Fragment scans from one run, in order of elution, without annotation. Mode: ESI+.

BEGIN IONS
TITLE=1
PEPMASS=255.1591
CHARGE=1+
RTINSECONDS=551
137.1577 2
167.1499 2
181.1833 3
183.2325 2
195.1681 85
195.9232 4
199.1687 3
209.2373 35
210.0379 2
213.2354 3
219.2795 7
223.2375 5
237.2394 100
238.0638 6
END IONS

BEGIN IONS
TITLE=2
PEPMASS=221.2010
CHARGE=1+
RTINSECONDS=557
99.1143 8
133.1102 4
135.1298 3
147.1735 5
149.1792 11
151.0608 11
159.0702 3
161.1516 5
163.1915 24
164.0121 3
175.0831 19
175.8543 4
179.2256 21
203.2576 100
END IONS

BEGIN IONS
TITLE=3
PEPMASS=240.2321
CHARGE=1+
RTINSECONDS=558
108.0775 46
123.8954 55
137.0291 13
140.1142 63
151.1189 80
155.9895 100
168.1785 68
169.1229 12
199.2084 24
200.0616 25
213.2327 21
224.2420 12
231.7683 44
END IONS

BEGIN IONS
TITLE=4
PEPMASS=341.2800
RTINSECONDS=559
132.1160 7
269.9738 4
281.2685 1
295.3465 1
309.3839 100
310.0934 8
323.3452 8
END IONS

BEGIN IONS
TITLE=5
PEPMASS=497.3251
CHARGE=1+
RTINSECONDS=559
105.0698 4
106.9192 3
109.1015 5
116.1070 74
119.0491 14
123.1170 18
182.1168 14
189.1878 3
205.0865 3
274.0229 3
361.1626 6
410.2205 100
479.2988 4
497.3188 42
END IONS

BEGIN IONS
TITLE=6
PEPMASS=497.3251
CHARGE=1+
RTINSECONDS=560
384.4165 6
410.3857 100
433.4540 8
434.3795 6
436.9164 11
437.5303 15
439.4838 19
440.3653 6
451.4437 8
452.4814 11
465.5364 17
478.4898 18
479.4433 52
480.5039 34
END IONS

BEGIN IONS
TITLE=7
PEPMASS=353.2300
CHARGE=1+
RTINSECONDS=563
123.1661 8
149.1506 4
171.1126 43
231.2522 5
237.1786 6
277.2697 7
279.3369 5
293.2946 14
295.3004 10
307.3517 17
309.3790 4
321.3091 25
335.3433 100
336.2787 11
END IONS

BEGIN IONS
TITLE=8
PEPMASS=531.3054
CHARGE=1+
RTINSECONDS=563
376.4266 48
387.4130 31
454.5097 15
457.5547 15
468.3518 25
471.3721 50
472.6657 14
473.5214 34
486.5278 16
495.4206 16
496.3849 19
499.3272 57
513.3802 100
514.4455 27
END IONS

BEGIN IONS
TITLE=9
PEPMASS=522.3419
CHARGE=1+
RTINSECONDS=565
209.1454 38
392.4315 4
435.5284 5
445.6588 4
459.4103 9
463.5556 4
464.4984 7
476.3392 4
477.4097 100
486.4388 3
490.3791 6
503.8217 5
504.4583 18
505.3858 14
END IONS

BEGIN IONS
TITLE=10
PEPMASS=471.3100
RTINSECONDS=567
202.1910 1
302.2751 7
331.3088 18
371.3622 100
385.2218 3
411.4221 1
415.3946 5
424.4530 15
425.3343 1
426.3936 4
441.3734 3
452.4669 2
453.4535 4
END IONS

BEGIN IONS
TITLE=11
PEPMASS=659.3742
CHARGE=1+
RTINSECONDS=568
519.6025 13
546.6246 20
547.6763 34
561.3815 17
571.6620 14
574.3196 21
583.6409 16
596.5451 14
599.6838 36
601.5371 46
623.6251 22
627.4507 76
641.4772 100
642.6631 21
END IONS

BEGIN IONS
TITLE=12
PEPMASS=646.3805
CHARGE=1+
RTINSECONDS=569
201.1398 5
401.3389 11
402.4093 3
407.4213 4
507.5753 3
511.4022 2
529.4510 21
533.5682 3
534.5670 10
557.5286 10
583.4911 7
601.4775 100
628.2398 3
629.4443 2
END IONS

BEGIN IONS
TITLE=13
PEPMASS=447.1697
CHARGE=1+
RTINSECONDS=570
147.1168 2
149.0361 1
161.0363 3
239.0464 1
259.0129 10
335.0443 24
391.1066 100
447.1693 7
END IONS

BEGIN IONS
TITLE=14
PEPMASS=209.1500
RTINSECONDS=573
111.0164 2
123.1531 29
125.1519 1
135.1642 8
139.0741 10
149.1427 12
153.1013 100
154.0275 3
163.2032 25
165.1950 48
167.1492 26
181.2220 17
END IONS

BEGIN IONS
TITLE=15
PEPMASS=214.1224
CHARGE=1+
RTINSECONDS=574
102.1269 5
109.1380 9
116.1497 9
122.0580 7
139.8823 2
142.9494 4
153.2020 100
161.1718 9
168.2123 17
177.7892 13
181.1389 14
186.2000 10
END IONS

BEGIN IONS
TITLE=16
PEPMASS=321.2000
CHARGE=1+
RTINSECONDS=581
154.1953 2
155.1698 1
245.2685 100
245.9666 13
263.3195 2
289.3271 5
291.3200 11
END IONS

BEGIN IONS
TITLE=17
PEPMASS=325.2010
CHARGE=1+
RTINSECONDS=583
119.1312 6
123.1457 14
137.1417 17
223.2606 5
233.2780 16
237.3018 7
251.2461 25
255.2243 8
269.2970 7
289.3543 16
293.2967 9
295.2386 7
306.6944 16
307.3650 100
END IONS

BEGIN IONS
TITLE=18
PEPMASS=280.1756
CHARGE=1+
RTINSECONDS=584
89.0494 30
119.1562 1
145.1088 100
146.1686 1
151.0143 23
151.9019 2
195.2048 1
207.1403 26
207.9595 2
224.1977 2
234.2792 5
262.1985 28
263.2091 82
264.1167 2
END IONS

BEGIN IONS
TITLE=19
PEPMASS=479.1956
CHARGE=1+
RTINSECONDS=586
193.1302 2
367.2382 3
391.4166 2
392.4696 2
416.4454 2
419.3994 1
423.3244 100
424.2636 3
433.5057 1
434.4800 13
447.3677 19
449.4345 1
461.4534 5
462.4806 3
END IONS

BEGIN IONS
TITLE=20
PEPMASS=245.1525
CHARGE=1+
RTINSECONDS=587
123.1330 19
135.1468 6
149.1244 25
163.1820 8
171.2193 13
175.2075 20
187.1853 43
189.2108 13
199.2197 11
201.1584 19
203.2519 42
217.1785 57
227.2228 100
228.1618 10
END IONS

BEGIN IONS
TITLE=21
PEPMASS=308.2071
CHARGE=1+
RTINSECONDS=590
123.0875 7
140.0736 30
141.0631 14
170.0712 7
219.2754 6
224.2116 11
248.2150 8
252.2899 9
263.1886 10
266.3128 8
271.2201 32
272.0595 43
290.2338 100
291.3480 29
END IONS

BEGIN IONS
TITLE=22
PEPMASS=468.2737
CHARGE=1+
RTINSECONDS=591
169.2141 17
333.3860 12
369.2937 11
394.7515 12
405.4753 40
410.4880 58
411.5017 17
422.4521 25
433.5048 20
435.7105 21
449.4480 46
450.4937 100
451.5338 56
458.9802 10
END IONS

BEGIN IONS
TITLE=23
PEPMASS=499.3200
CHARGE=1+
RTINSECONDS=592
302.1719 15
399.4391 12
411.3850 34
412.3822 100
439.3817 13
441.4167 26
453.5562 26
454.3780 40
464.4788 12
467.4227 25
480.6978 14
481.4464 75
482.4271 31
490.3273 28
END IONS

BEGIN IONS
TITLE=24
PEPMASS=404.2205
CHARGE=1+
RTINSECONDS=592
109.1014 2
121.1018 1
123.1163 2
154.0865 2
221.1501 3
251.1609 6
292.2018 22
302.1859 11
320.1957 3
330.2181 1
333.2415 3
334.2467 1
376.2593 100
386.2784 10
END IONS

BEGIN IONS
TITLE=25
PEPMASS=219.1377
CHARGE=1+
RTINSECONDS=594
119.0912 62
120.1061 4
127.1718 3
132.8392 4
149.1906 100
150.0373 12
159.0752 31
163.1266 56
173.9399 7
175.1923 47
176.1700 14
192.1843 4
202.2103 18
202.8557 6
END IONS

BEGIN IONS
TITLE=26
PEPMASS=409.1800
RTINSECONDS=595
278.3181 9
309.3727 7
326.3159 13
327.2645 40
336.2726 43
349.3828 16
351.4343 8
363.3302 11
373.4456 8
374.4495 7
377.3904 10
390.4013 33
391.3868 44
392.3794 100
END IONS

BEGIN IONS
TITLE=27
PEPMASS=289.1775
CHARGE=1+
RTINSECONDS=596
119.1376 6
149.1799 59
165.1985 6
167.1856 37
201.2565 18
209.2097 7
215.2419 31
217.2235 18
232.1932 10
233.2946 45
246.2787 10
247.3000 41
251.1991 10
261.3278 100
END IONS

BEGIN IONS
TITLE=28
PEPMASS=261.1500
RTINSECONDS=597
115.1220 7
126.1175 4
139.1579 11
187.1378 3
197.2498 15
201.2111 4
203.2480 4
205.2041 5
215.2388 16
217.2288 3
219.1923 6
233.2450 4
243.2034 100
243.9412 11
END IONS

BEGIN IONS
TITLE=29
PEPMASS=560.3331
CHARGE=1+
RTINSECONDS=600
156.1896 35
174.1661 100
387.2941 14
423.2355 8
424.3336 5
430.4324 4
473.4276 3
497.5136 8
502.5748 4
515.6226 6
525.4788 5
528.5039 6
542.4326 71
543.3913 10
END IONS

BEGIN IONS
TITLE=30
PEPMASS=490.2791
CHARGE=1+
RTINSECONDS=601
387.3398 26
388.3518 32
389.3537 12
413.3573 32
414.2612 11
427.4892 54
430.4528 23
444.5387 20
445.4091 56
449.3098 14
455.4517 22
458.3893 16
472.4930 100
473.4312 95
END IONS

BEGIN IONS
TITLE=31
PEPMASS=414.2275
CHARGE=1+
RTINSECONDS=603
105.1180 11
145.0689 7
233.2838 13
249.1760 60
249.7781 9
309.3777 4
333.3882 3
353.4315 2
354.4346 3
368.0164 4
369.3321 100
379.4277 3
395.4548 13
397.4305 10
END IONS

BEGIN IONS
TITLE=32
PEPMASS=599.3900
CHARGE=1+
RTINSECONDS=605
166.1907 4
184.1853 46
185.0463 2
216.1887 48
242.2106 3
298.2783 100
298.9882 3
302.2928 21
385.3927 20
459.4053 8
467.4721 32
499.4133 73
543.5170 3
581.5056 3
END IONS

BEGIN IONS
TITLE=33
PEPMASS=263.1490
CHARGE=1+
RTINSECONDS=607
123.1587 4
132.0713 8
132.8894 2
141.1662 100
143.1625 2
149.1799 9
167.2153 3
205.2456 7
207.2440 7
221.2696 11
233.2653 3
244.2820 2
245.2710 63
246.2291 5
END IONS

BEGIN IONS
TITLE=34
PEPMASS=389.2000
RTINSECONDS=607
149.0602 2
175.0151 7
176.0185 6
177.0196 4
231.0774 3
232.0810 3
233.0817 5
276.0724 4
277.0729 5
331.1261 3
332.1337 29
333.1357 100
351.8206 2
371.2495 2
END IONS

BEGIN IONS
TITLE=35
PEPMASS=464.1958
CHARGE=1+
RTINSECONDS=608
377.4504 4
401.4770 4
404.4432 6
407.2906 18
408.2748 42
419.4079 10
428.5204 3
431.5058 3
432.4626 7
445.4379 10
446.4655 26
447.3451 100
447.9850 12
455.8316 6
END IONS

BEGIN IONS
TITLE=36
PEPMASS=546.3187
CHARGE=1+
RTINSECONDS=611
142.1073 34
160.1326 61
387.1645 4
444.5333 3
470.4640 4
483.5204 7
486.4089 6
488.4751 4
501.2787 10
511.4568 4
514.4995 4
516.4578 3
528.4124 100
529.4517 20
END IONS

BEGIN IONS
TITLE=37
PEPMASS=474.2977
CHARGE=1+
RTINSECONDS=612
223.2060 9
362.3752 68
372.4064 12
387.3261 100
393.4353 11
410.2865 10
411.4817 38
417.4510 11
418.4345 10
429.4639 30
442.3936 15
455.5223 11
456.4864 42
457.4861 32
END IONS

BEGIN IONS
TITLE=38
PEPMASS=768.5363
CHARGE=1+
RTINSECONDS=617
302.2418 6
385.3770 52
386.3577 2
411.3209 2
467.4669 100
468.4596 2
485.5732 5
585.5379 58
670.7469 2
707.7196 4
724.7500 2
736.6642 1
750.7201 5
751.7859 2
END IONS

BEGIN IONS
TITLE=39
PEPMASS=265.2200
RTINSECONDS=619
109.1491 5
123.1504 8
137.1343 11
147.1763 3
149.1267 16
167.1864 5
181.1292 16
189.2410 10
191.2475 6
195.2180 3
208.1689 3
209.2408 10
221.2730 4
247.2830 100
END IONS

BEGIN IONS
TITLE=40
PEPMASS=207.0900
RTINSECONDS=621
109.1126 37
119.1258 100
124.1231 3
136.0397 4
137.1236 58
137.9151 12
139.0067 2
149.1504 82
161.1960 24
163.1908 18
189.9216 12
191.0930 4
END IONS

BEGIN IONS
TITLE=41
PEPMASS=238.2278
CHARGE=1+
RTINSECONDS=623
113.1328 2
120.1485 2
124.1320 22
138.1828 22
139.1451 31
139.9673 2
166.1660 68
166.9045 3
195.1966 6
196.0714 7
219.2701 2
220.2594 14
221.2514 100
222.0676 4
END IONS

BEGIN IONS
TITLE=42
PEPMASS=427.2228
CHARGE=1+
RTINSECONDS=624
185.2183 16
269.2863 69
314.3522 15
315.3811 29
353.3593 14
364.4298 11
367.3556 18
380.4494 13
381.3797 33
382.3302 21
395.3606 36
408.5002 21
409.4237 100
410.4900 28
END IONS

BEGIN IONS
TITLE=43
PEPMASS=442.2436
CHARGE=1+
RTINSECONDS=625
216.2407 87
217.0350 6
228.2633 100
229.2140 3
298.3728 6
310.3838 9
357.4218 4
379.4010 9
384.4137 4
407.4962 3
410.3740 4
424.5133 11
425.4569 19
433.9088 4
END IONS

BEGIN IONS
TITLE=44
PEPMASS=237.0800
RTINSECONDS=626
109.1011 2
116.9679 54
119.0490 7
121.1010 2
134.9784 8
152.9889 2
153.0908 2
167.1064 2
179.1429 3
181.1217 3
195.0357 100
219.1373 2
219.1737 4
237.0829 11
END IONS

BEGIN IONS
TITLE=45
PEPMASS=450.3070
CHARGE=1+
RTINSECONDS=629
99.0792 2
105.0699 18
106.0031 2
111.0829 2
123.0163 2
226.8307 2
259.8448 2
265.7786 2
308.1968 60
369.6887 2
374.2430 35
387.2473 3
392.2539 100
423.4650 2
END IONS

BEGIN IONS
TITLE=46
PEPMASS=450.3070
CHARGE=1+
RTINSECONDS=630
181.1917 1
373.3546 2
376.4009 1
387.4789 3
392.3638 100
393.3040 3
404.4969 4
405.2863 24
406.3665 1
415.4190 1
418.4060 4
431.4833 5
432.4672 10
433.4989 4
END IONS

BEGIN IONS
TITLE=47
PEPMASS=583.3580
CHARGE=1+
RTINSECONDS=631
168.1172 27
196.1973 10
197.2453 6
216.1474 35
286.1999 4
298.3333 5
369.3080 100
370.1496 3
451.4469 19
523.4241 7
525.4688 3
538.5344 3
551.5526 5
565.5267 7
END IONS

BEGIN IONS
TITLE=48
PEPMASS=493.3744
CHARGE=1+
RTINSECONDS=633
376.7096 1
392.4243 100
393.4200 22
394.4544 10
433.3410 1
435.5185 2
448.4482 3
461.5415 1
475.4819 3
476.5810 3
END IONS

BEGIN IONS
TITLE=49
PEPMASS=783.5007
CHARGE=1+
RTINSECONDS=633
374.3500 8
392.3487 100
397.4010 9
409.2484 4
481.4937 5
627.7419 3
698.6639 3
723.6926 10
724.5433 3
725.5913 5
751.4730 13
765.5100 20
766.6057 6
772.8851 3
END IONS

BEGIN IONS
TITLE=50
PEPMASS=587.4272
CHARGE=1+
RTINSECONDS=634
124.1388 23
153.1757 2
195.1232 5
196.1985 100
196.8315 14
392.3838 11
393.4383 2
569.5535 2
END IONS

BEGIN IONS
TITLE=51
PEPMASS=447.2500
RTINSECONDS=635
104.9786 6
130.0861 5
136.0521 100
140.1426 8
149.0595 8
155.1272 5
162.0678 7
218.1302 10
223.9140 5
230.1020 16
259.0134 10
345.2747 10
391.1064 20
428.8493 5
END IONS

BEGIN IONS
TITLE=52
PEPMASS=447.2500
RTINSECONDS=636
136.0964 22
344.3974 19
345.3985 26
387.2166 39
388.3227 24
389.4236 20
391.2057 44
401.3234 16
411.4833 14
415.2907 28
428.4878 28
429.4175 100
430.3731 24
431.2633 56
END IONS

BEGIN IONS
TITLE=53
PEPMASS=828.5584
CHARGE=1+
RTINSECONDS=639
436.4660 10
442.1618 10
546.5579 11
629.7520 12
643.9559 56
741.8160 100
747.8708 15
770.6393 16
776.6543 11
782.9321 17
783.7451 61
796.3845 13
811.0388 30
811.8627 26
END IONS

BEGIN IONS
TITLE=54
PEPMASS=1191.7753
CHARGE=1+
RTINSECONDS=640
519.4625 52
531.6030 100
602.8673 73
865.6287 52
869.9441 33
887.7092 77
936.0706 42
948.6847 34
994.0502 94
1080.0150 63
1156.9982 84
1168.7625 33
1173.5934 90
1183.9574 42
END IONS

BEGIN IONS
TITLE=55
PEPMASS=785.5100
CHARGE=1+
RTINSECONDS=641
376.4604 28
392.4822 62
393.4424 93
394.4335 68
399.4297 23
587.6323 24
600.8674 22
698.8302 24
740.8058 21
753.7152 51
767.7706 76
768.8127 100
776.8065 46
777.6335 57
END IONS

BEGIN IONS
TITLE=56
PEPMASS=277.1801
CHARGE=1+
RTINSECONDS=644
149.1836 1
155.1510 11
165.1048 5
219.2672 1
221.2129 100
221.9248 11
231.2197 2
235.2094 2
END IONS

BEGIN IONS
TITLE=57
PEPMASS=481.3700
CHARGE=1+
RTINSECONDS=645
345.3811 2
375.3189 2
392.3915 26
393.3889 100
394.4213 41
395.1808 1
411.3944 2
419.2489 2
421.3512 3
422.8540 2
425.3792 2
436.5222 3
449.3219 3
463.4636 9
END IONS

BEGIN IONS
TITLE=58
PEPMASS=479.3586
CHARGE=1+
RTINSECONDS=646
111.1315 4
234.1350 4
246.3031 4
274.2167 5
278.2950 4
282.8633 4
308.1954 80
318.1731 4
374.2424 47
392.2534 100
401.9123 4
460.7377 5
END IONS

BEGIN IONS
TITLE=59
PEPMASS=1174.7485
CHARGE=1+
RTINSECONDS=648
845.9800 43
875.7446 39
968.6427 58
984.7760 59
985.9025 56
1032.7366 57
1068.6703 71
1088.0758 100
1129.0953 40
1131.1752 37
1132.4875 30
1144.9440 71
1157.4402 65
1159.8234 43
END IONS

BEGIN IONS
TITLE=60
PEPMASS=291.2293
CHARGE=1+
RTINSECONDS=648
151.0726 16
207.1126 3
221.1507 100
234.1234 2
291.2288 11
END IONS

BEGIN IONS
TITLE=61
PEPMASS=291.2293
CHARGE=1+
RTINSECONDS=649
207.2249 3
221.2342 100
221.8747 13
234.2116 2
235.2304 2
END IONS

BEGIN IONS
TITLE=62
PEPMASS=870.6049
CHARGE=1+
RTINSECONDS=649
581.3007 6
685.8352 100
772.8507 6
785.6121 8
803.6102 50
810.5875 5
812.5719 5
814.4579 5
821.7828 8
834.8641 9
835.8409 8
838.6531 6
852.7781 13
853.8147 6
END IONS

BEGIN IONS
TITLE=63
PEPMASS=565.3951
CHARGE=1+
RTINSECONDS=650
156.1827 12
174.2192 26
392.3980 100
393.0791 7
507.4317 1
547.5535 67
548.4786 2
556.5380 1
END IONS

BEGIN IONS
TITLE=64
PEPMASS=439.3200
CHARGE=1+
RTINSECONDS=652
149.0586 4
210.1852 3
211.1886 3
308.1976 11
309.1998 28
310.2024 46
327.0770 4
374.2426 3
375.2470 9
376.2495 45
383.1394 10
392.2475 3
393.2562 15
394.2598 100
END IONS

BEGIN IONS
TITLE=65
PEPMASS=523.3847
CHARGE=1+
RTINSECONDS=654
131.1739 5
132.1715 100
392.3963 12
393.3549 7
394.4405 5
459.1544 4
460.3396 5
463.3861 11
465.4310 18
477.4803 5
478.4518 12
491.5021 9
505.4428 57
506.4057 9
END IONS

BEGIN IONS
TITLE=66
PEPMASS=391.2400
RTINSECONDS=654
222.1241 1
223.1082 2
289.1780 13
306.1810 68
307.1844 70
308.1664 2
363.2453 2
373.2388 1
391.2419 100
END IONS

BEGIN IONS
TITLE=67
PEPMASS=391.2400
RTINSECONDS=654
223.1680 4
224.2195 3
289.3514 91
290.2374 4
305.6979 2
306.3669 100
307.3566 79
308.3544 10
362.4156 5
372.3831 1
373.4180 10
END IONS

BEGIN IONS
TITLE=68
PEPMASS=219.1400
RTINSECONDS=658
97.1216 2
135.1269 21
135.9936 4
149.1347 39
151.1806 2
159.1699 10
162.1387 2
163.1811 25
176.1703 2
177.1833 24
178.1162 9
190.2008 2
191.2009 24
201.2079 100
END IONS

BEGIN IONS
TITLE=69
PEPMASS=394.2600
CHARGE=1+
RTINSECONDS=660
140.1070 2
207.1122 3
208.1155 3
239.1970 3
281.1953 20
282.2000 5
308.1966 15
309.2000 46
310.2025 100
374.2432 3
375.2471 6
376.2497 60
392.2520 2
394.2605 35
END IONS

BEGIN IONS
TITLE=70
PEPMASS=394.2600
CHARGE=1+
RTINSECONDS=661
281.3437 4
308.3445 2
309.3624 10
310.3761 2
375.4401 100
376.4196 33
377.2014 1
END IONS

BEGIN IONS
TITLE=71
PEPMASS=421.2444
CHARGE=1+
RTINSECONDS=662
109.1018 2
123.1169 2
140.1436 2
149.0594 3
235.1189 5
236.1255 4
253.1290 4
291.1939 54
320.1853 2
337.0246 4
337.1870 4
375.2513 22
376.2592 100
393.0873 2
END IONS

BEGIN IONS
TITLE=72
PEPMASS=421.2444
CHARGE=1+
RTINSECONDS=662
235.2274 1
319.2632 100
320.1826 5
337.2999 18
375.3795 7
376.4052 15
393.2789 1
403.4307 5
404.4244 2
END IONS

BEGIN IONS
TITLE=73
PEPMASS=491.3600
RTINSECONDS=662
100.1121 51
308.1968 30
374.2435 24
379.2690 1
392.2539 100
END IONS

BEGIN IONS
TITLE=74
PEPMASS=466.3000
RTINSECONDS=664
235.1184 15
236.1271 5
253.1313 3
291.1938 81
308.1982 6
309.2001 11
319.1763 46
320.1843 9
337.1865 100
375.2498 70
392.2539 21
393.2573 49
421.2449 16
448.2538 7
END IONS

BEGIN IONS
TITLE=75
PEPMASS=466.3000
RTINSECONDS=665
319.2928 22
337.3753 5
391.3173 1
392.4290 52
393.4462 75
420.1585 3
421.3870 100
422.2586 2
448.4740 5
449.4237 2
END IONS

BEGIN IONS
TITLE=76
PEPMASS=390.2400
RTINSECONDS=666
223.1831 3
306.2875 100
307.2417 19
362.3434 6
372.3514 7
END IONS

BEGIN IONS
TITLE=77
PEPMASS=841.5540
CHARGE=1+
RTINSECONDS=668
450.3122 16
503.4111 6
656.8263 23
674.6844 6
718.6228 16
741.7101 6
754.9572 10
759.7465 8
806.6694 16
809.5375 18
823.6029 25
824.7511 100
825.4812 7
841.5540 36
END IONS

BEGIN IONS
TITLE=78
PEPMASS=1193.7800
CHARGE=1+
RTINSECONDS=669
662.9515 80
748.8019 80
825.3329 55
869.8896 65
881.9015 53
993.8230 60
1010.6069 99
1063.0868 54
1079.8300 100
1107.0454 71
1108.9691 64
1109.9320 62
1113.5140 61
1134.9751 72
END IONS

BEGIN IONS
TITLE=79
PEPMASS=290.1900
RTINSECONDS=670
109.0673 1
149.1605 3
150.1422 2
168.1497 2
184.9950 1
205.1992 3
207.9791 2
217.2252 1
234.2464 64
234.8639 12
244.3087 13
248.0111 3
272.3307 100
273.3002 23
END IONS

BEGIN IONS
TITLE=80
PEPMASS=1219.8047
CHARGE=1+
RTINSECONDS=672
501.4274 40
584.9191 65
643.6930 38
921.6515 38
938.6213 46
965.4069 59
1017.9727 55
1101.9351 38
1117.9235 41
1157.1200 46
1187.9276 92
1188.9141 100
1191.5507 44
1201.7596 99
END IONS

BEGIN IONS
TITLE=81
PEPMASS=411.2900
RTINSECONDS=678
233.2275 8
309.3662 9
337.3258 6
351.3539 19
353.4173 15
355.1674 11
365.3733 20
369.3330 7
375.4305 13
379.4371 14
392.4739 9
393.4763 100
394.4017 34
402.2722 8
END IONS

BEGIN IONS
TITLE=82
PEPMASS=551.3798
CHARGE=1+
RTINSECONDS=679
142.0973 6
160.1543 13
392.3636 100
393.3309 2
491.3485 2
493.4667 3
495.5038 5
519.5182 2
521.5630 1
533.4746 47
534.4951 3
END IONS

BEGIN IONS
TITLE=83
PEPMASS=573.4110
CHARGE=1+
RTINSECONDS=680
363.1739 10
383.4626 13
384.4254 10
392.3805 100
457.4720 13
459.4781 10
513.4601 22
528.5655 10
539.5044 77
541.6031 18
554.6210 12
555.6678 44
556.5402 16
562.5440 53
END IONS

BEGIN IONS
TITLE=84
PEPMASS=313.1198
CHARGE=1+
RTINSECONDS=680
83.1181 29
123.1058 4
149.1800 4
175.0629 17
209.2191 6
225.2377 7
227.1892 6
256.1489 3
257.1672 100
258.0910 4
283.3376 7
285.2776 19
295.3469 65
296.2982 5
END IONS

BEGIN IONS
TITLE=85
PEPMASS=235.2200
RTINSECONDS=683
113.0791 24
123.1658 5
135.1258 58
135.9698 3
149.1492 9
152.1851 2
161.1664 7
167.1187 10
175.2157 22
189.2420 9
192.9719 9
207.1935 5
217.2406 100
218.0274 7
END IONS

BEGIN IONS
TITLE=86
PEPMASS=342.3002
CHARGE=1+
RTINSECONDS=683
149.0596 29
150.0629 22
177.0909 32
178.0942 32
191.1065 45
192.1098 56
219.1014 58
220.1047 100
279.2316 19
282.1570 4
297.2419 5
310.1432 14
324.1688 7
342.3052 9
END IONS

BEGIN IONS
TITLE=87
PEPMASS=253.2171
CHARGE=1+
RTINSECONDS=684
109.1222 2
125.1413 3
133.1308 3
138.1643 11
154.2004 4
155.1751 2
179.1994 4
195.2475 11
197.1902 10
207.2387 13
211.1849 6
217.2673 26
221.2593 5
235.2842 100
END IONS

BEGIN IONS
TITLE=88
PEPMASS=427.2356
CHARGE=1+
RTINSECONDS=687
101.0592 3
111.0440 5
119.0495 2
129.0546 3
140.1069 100
140.1417 2
149.0233 24
149.0596 3
193.0492 43
199.0744 4
217.0856 23
261.1121 10
341.0652 50
359.0758 48
END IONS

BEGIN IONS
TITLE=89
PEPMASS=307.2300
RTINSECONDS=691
119.1073 2
125.1038 2
137.1638 2
149.0732 3
187.2236 4
203.1766 2
205.2630 2
248.7445 2
251.2359 4
271.2997 22
272.3414 2
275.2700 5
277.3063 1
289.3332 100
END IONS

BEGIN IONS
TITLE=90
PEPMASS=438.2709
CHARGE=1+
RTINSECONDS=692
106.9198 3
113.1384 3
185.0336 3
202.8338 3
291.1952 10
298.2011 36
308.1964 27
309.2000 49
338.2323 100
374.2411 4
375.2477 41
391.1385 3
392.2537 10
393.2573 86
END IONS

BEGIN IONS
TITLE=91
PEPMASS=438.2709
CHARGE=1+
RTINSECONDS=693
338.3759 23
392.4193 8
393.4210 53
394.2830 1
421.4162 100
END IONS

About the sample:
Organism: Homo sapiens
Mass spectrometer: LTQ Orbitrap Velos
Preparation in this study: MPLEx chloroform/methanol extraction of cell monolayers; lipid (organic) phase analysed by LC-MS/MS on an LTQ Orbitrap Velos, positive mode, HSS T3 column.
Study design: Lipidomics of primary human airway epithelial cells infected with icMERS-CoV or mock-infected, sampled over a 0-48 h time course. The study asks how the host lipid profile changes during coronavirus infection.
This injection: time: 48 h; method: lipidomics LC-MS/MS positive mode, HSS T3 column, LTQ Orbitrap Velos; material: primary human airway epithelial cells; treatment: mock infection
Project: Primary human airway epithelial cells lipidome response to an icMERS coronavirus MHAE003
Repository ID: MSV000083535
